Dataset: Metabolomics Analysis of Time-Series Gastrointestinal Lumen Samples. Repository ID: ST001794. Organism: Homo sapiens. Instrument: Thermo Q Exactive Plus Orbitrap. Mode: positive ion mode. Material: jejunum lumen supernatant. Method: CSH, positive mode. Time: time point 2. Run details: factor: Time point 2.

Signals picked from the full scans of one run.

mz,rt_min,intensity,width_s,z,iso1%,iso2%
170.3727,6.05,3.3e5,4,-,-,-
191.3967,6.05,3.3e5,5,-,-,-
648.4297,6.05,3.1e5,4,-,-,-
166.3628,6.05,1.9e5,4,-,-,-
149.4349,6.05,1.8e5,3,-,-,-
149.7625,6.05,1.7e5,6,-,-,-
152.3265,6.05,1.6e5,3,-,-,-
215.0262,6.05,1.2e5,3,-,-,-
743.3951,6.05,1.1e5,3,-,-,-
149.8741,6.05,1.1e5,5,-,-,-
149.3232,6.05,4.7e5,3,-,-,-
187.8928,6.05,3.5e5,4,-,-,-
153.0704,6.05,3.3e5,4,-,-,-
1364.8647,6.05,3.2e5,6,-,-,-
766.5407,6.05,1.8e5,5,-,-,-
639.6419,6.05,1.7e5,5,-,-,-
152.4380,6.05,1.6e5,4,-,-,-
168.0574,6.05,1.4e5,4,-,-,-
335.7275,6.05,1.1e5,2,-,-,-
149.2151,6.06,1.9e5,4,-,-,-
680.8011,6.06,1.7e5,4,-,-,-
653.6577,6.06,1.6e5,6,-,-,-
159.0272,6.06,1.6e5,10,-,-,-
188.1391,6.06,1.1e5,4,-,-,-
723.5123,6.07,4.2e5,3,-,-,-
233.0370,6.07,4.2e5,5,-,-,-
1238.9730,6.07,3.9e5,6,-,-,-
781.6032,6.07,1.8e5,3,-,-,-
177.3805,6.07,1.8e5,5,-,-,-
149.3265,6.07,1.6e5,3,-,-,-
957.3894,6.07,1.1e5,4,-,-,-
216.0800,6.07,1.6e5,4,-,-,-
232.1150,6.07,1.0e5,34,-,-,-
304.1809,6.08,3.9e5,2,-,-,-
142.0043,6.09,3.8e5,10,-,-,-
1363.8589,6.09,4.7e5,4,-,-,-
171.3605,6.10,8.3e4,2,-,-,-
167.1549,6.11,1.4e5,4,-,-,-
130.1617,6.12,1.3e5,5,-,-,-
220.0518,6.13,1.3e5,5,-,-,-
342.8700,6.14,9.1e4,3,-,-,-
153.1391,6.15,1.8e5,12,-,-,-
414.8698,6.15,1.3e5,4,-,-,-
195.1864,6.15,1.2e5,4,-,-,-
490.8713,6.15,8.9e4,7,-,-,-
424.8981,6.16,1.8e5,15,-,-,-
520.4743,6.16,1.6e5,4,-,-,-
152.9476,6.16,7.8e4,7,-,-,-
196.1808,6.16,1.8e5,11,-,-,-
158.0353,6.16,1.3e5,4,-,-,-
215.1057,6.16,1.1e5,3,-,-,-
196.2218,6.16,1.0e5,6,-,-,-
525.4291,6.16,1.0e5,3,-,-,-
541.4037,6.16,9.9e4,4,-,-,-
301.1478,6.16,9.0e4,3,-,-,-
537.3968,6.16,8.4e4,3,-,-,-
157.9924,6.16,7.4e4,4,-,-,-
239.1496,6.16,7.3e4,4,-,-,-
214.1136,6.17,2.3e5,9,-,-,-
608.8789,6.17,2.0e5,14,-,-,-
198.1968,6.17,1.3e5,2,-,-,-
456.8578,6.17,1.2e5,12,-,-,-
214.1270,6.17,1.2e5,3,-,-,-
196.1215,6.17,9.8e4,3,-,-,-
292.2274,6.17,9.8e4,3,-,-,-
548.5058,6.17,9.4e4,3,-,-,-
381.2992,6.17,8.8e4,3,-,-,-
460.2712,6.18,1.1e5,1,-,-,-
144.9826,6.18,8.9e4,5,-,-,-
692.8374,6.18,8.6e4,8,-,-,-
214.1095,6.19,3.0e5,11,-,-,-
388.8704,6.20,8.1e4,3,-,-,-
480.8425,6.20,7.7e4,9,-,-,-
430.2450,6.20,2.7e5,14,-,-,-
422.8834,6.20,1.2e5,7,-,-,-
140.1269,6.20,8.6e4,7,-,-,-
412.8546,6.20,8.4e4,6,-,-,-
478.8452,6.21,1.1e5,3,-,-,-
214.1163,6.21,1.0e5,4,-,-,-
140.0687,6.21,1.0e5,8,-,-,-
227.2073,6.21,1.0e5,8,-,-,-
173.0791,6.22,1.9e5,12,-,-,-
278.8943,6.22,1.8e5,15,-,-,-
524.8453,6.22,1.1e5,9,-,-,-
138.0919,6.22,9.3e4,5,-,-,-
227.9561,6.22,8.7e4,4,-,-,-
391.3000,6.22,7.9e4,5,-,-,-
352.8988,6.23,3.0e5,14,-,-,-
398.8988,6.23,1.3e5,3,-,-,-
196.1192,6.23,1.1e5,13,-,-,-
366.3742,6.23,9.8e4,4,-,-,-
198.1345,6.23,9.4e4,21,-,-,-
210.0591,6.23,1.2e5,8,-,-,-
676.8666,6.23,1.1e5,5,-,-,-
410.8576,6.23,1.1e5,9,-,-,-
805.5525,6.23,8.0e4,9,-,-,-
140.9972,6.23,7.8e4,4,-,-,-
592.8336,6.23,7.7e4,11,-,-,-
379.9179,6.23,7.6e4,11,-,-,-
602.8616,6.24,9.5e4,7,-,-,-
